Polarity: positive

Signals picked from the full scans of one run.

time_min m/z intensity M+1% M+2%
17.54 718.704 3.6e1 - -
17.54 659.623 3.2e1 - -
17.54 730.697 2.9e1 - -
17.54 961.561 2.7e1 - -
17.54 724.647 1.7e1 - -
17.54 598.810 1.1e1 - -
17.55 595.587 6.5e1 - -
17.55 579.555 6.0e1 - -
17.55 508.480 4.1e1 - -
17.55 558.488 4.1e1 - -
17.55 673.871 3.0e1 - -
17.55 581.571 4.9e1 - -
17.55 628.570 4.7e1 - -
17.55 617.573 4.6e1 - -
17.55 704.683 3.7e1 - -
17.55 599.501 3.2e1 - -
17.55 401.931 2.9e1 - -
17.55 513.518 2.0e1 - -
17.55 493.451 1.7e1 - -
17.55 713.644 1.5e1 - -
17.55 750.479 1.5e1 - -
17.56 690.665 5.7e1 - -
17.56 633.590 5.2e1 - -
17.56 520.467 4.4e1 - -
17.56 494.465 3.3e1 - -
17.56 530.814 1.9e1 - -
17.57 661.629 4.7e1 - -
17.57 802.767 4.7e1 - -
17.57 728.676 3.1e1 - -
17.57 186.142 2.4e1 - -
17.57 571.473 2.3e1 - -
17.58 615.549 3.3e1 - -
17.58 639.653 3.0e1 - -
17.58 503.428 2.1e1 - -
17.59 621.594 5.3e1 - -
17.59 421.321 4.9e1 - -
17.59 413.260 4.6e1 - -
17.59 406.324 3.9e1 - -
17.59 326.869 2.0e1 - -
17.59 107.967 1.8e1 - -
17.59 877.824 1.7e1 - -
17.59 470.461 1.6e1 - -
17.61 635.606 5.9e1 - -
17.61 644.603 5.7e1 - -
17.61 496.472 3.2e1 - -
17.61 584.501 2.8e1 - -
17.61 100.110 2.0e1 - -
17.61 143.068 2.0e1 - -
17.61 583.857 1.8e1 - -
17.61 909.755 1.6e1 - -
17.62 157.082 4.9e1 - -
17.62 692.671 4.2e1 - -
17.62 870.759 3.6e1 - -
17.62 666.794 2.8e1 - -
17.62 102.125 2.6e1 - -
17.62 1059.765 2.0e1 - -
17.62 570.465 1.5e1 - -
17.63 530.446 3.0e1 - -
17.63 673.630 2.8e1 - -
17.63 1149.776 2.5e1 - -
17.63 855.820 2.5e1 - -
17.63 923.787 2.4e1 - -
17.63 294.939 1.7e1 - -
17.63 1075.732 1.6e1 - -
17.64 637.633 4.8e1 - -
17.64 1246.732 4.6e1 - -
17.64 586.523 4.5e1 - -
17.64 551.519 4.4e1 - -
17.64 687.635 2.9e1 - -
17.64 1013.800 2.9e1 - -
17.64 401.928 2.9e1 - -
17.64 341.253 1.7e1 - -
17.64 1414.634 1.6e1 - -
17.65 467.093 4.7e1 - -
17.65 569.573 4.0e1 - -
17.65 605.872 3.8e1 - -
17.65 708.494 2.9e1 - -
17.65 651.849 2.6e1 - -
17.65 1278.705 2.3e1 - -
17.65 530.458 2.1e1 - -
17.65 515.890 1.7e1 - -
17.66 685.427 5.3e1 - -
17.66 670.607 4.2e1 - -
17.66 521.473 2.5e1 - -
17.66 1042.774 6.8e1 - -
17.66 688.661 6.0e1 - -
17.66 526.516 5.5e1 - -
17.66 469.913 5.1e1 - -
17.66 734.761 4.5e1 - -
17.66 617.569 3.8e1 - -
17.66 1006.742 3.5e1 - -
17.66 771.834 3.1e1 - -
17.66 446.874 2.2e1 - -
17.66 242.917 2.0e1 - -
17.66 709.689 1.5e1 - -
17.67 581.564 4.8e1 - -
17.67 991.770 2.0e1 - -
17.68 588.541 6.2e1 - -
17.68 589.535 4.6e1 - -
17.68 563.527 4.6e1 - -
